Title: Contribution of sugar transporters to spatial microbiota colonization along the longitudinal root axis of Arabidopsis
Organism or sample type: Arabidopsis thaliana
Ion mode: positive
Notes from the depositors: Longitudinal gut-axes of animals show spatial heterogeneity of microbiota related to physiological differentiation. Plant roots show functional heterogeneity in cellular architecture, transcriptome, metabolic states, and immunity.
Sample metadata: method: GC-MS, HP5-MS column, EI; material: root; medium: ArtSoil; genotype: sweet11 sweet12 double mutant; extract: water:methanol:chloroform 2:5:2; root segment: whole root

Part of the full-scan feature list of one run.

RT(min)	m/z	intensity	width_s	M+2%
18.04	315.0	1.6e3	3	-
18.04	357.0	1.4e3	3	-
18.05	299.0	3.1e3	3	-
18.05	387.1	2.7e3	2	29
18.11	129.0	2.9e3	3	-
18.17	204.0	3.9e3	2	-
18.18	218.0	1.5e3	3	-
18.18	305.0	1.4e3	2	16
18.21	239.1	2.7e3	2	-
18.23	87.0	2.5e3	3	-
18.23	96.0	2.3e3	10	-
18.23	353.1	1.7e3	2	-
18.23	285.0	1.6e3	2	-
18.24	325.0	9.1e3	2	-
18.24	205.0	8.2e3	2	-
18.24	133.0	7.3e3	3	-
18.24	339.0	4.4e3	2	-
18.24	193.0	3.2e3	2	-
18.24	192.0	2.5e3	2	-
18.24	248.9	2.5e3	2	-
18.24	384.9	2.3e3	2	-
18.24	487.1	1.9e3	2	-
18.24	477.0	1.9e3	2	19
18.24	473.0	1.6e3	2	-
18.24	462.9	1.5e3	2	18
18.24	105.0	1.5e3	8	-
18.24	414.0	1.3e3	2	-
18.24	386.9	1.3e3	2	-
18.24	383.0	1.2e3	2	-
18.24	327.0	1.1e4	2	21
18.24	191.0	8.9e3	2	-
18.24	265.0	8.0e3	2	-
18.24	399.0	6.4e3	2	-
18.24	279.0	5.6e3	2	-
18.24	475.0	4.9e3	2	-
18.24	461.0	4.7e3	2	-
18.24	145.0	4.3e3	2	-
18.24	117.0	4.0e3	3	-
18.24	489.1	3.9e3	2	-
18.24	459.0	3.6e3	2	-
18.24	266.0	2.9e3	2	-
18.24	250.9	2.9e3	2	-
18.24	413.0	2.8e3	2	-
18.24	206.0	2.6e3	3	-
18.24	219.0	2.2e3	2	-
18.24	460.0	1.9e3	2	-
18.24	340.0	1.9e3	2	-
18.24	322.9	1.8e3	2	-
18.24	533.0	1.8e3	2	-
18.24	563.2	1.8e3	1	-
18.24	188.9	1.7e3	3	-
18.24	176.9	1.5e3	1	-
18.24	97.0	1.5e3	13	-
18.24	162.9	1.5e3	3	-
18.24	491.0	1.4e3	2	-
18.24	161.0	1.2e3	2	-
18.24	235.0	1.2e3	2	-
18.24	535.0	3.2e3	2	27
18.24	280.0	2.6e3	2	-
18.25	259.0	1.8e3	2	-
18.25	217.1	6.4e3	3	-
18.25	218.0	2.0e3	3	-
18.25	307.1	2.0e3	2	-
18.25	319.1	1.9e3	3	-
18.25	305.1	1.4e3	2	-
18.25	332.1	1.3e3	2	-
18.25	331.1	2.9e3	2	-
18.25	421.2	1.4e3	2	-
18.37	117.0	4.0e3	2	-
18.37	369.2	2.9e3	2	14
18.37	132.0	2.7e3	2	-
18.37	145.0	1.8e3	2	-
18.38	218.0	1.5e3	2	-
18.55	387.1	2.7e3	2	-
18.56	318.1	8.8e3	2	17
18.56	315.1	5.6e3	2	24
18.56	299.0	5.2e3	2	18
18.56	389.0	1.9e3	2	14
18.58	105.0	1.3e3	70	-
18.63	221.0	5.1e3	2	21
18.63	295.1	2.4e3	2	-
18.63	369.1	1.5e3	2	-
18.72	129.0	2.5e3	2	-
18.72	201.0	1.6e3	1	-
18.77	430.2	3.9e3	2	22
18.77	360.1	3.7e3	2	-
18.77	361.1	1.5e3	3	-
18.78	205.0	2.8e3	2	-
18.78	520.2	2.5e3	1	23
18.78	245.0	1.8e3	2	-
18.78	401.0	1.2e3	2	-
18.89	66.9	1.4e3	18	-
18.89	165.0	2.8e3	2	-
18.96	361.1	1.4e3	2	-
19.01	204.1	5.6e3	2	-
19.03	245.1	1.4e3	2	-
19.04	273.0	1.5e3	2	-
19.04	383.3	1.4e3	1	-
19.04	157.0	1.3e3	3	-
19.06	117.0	6.0e3	3	-
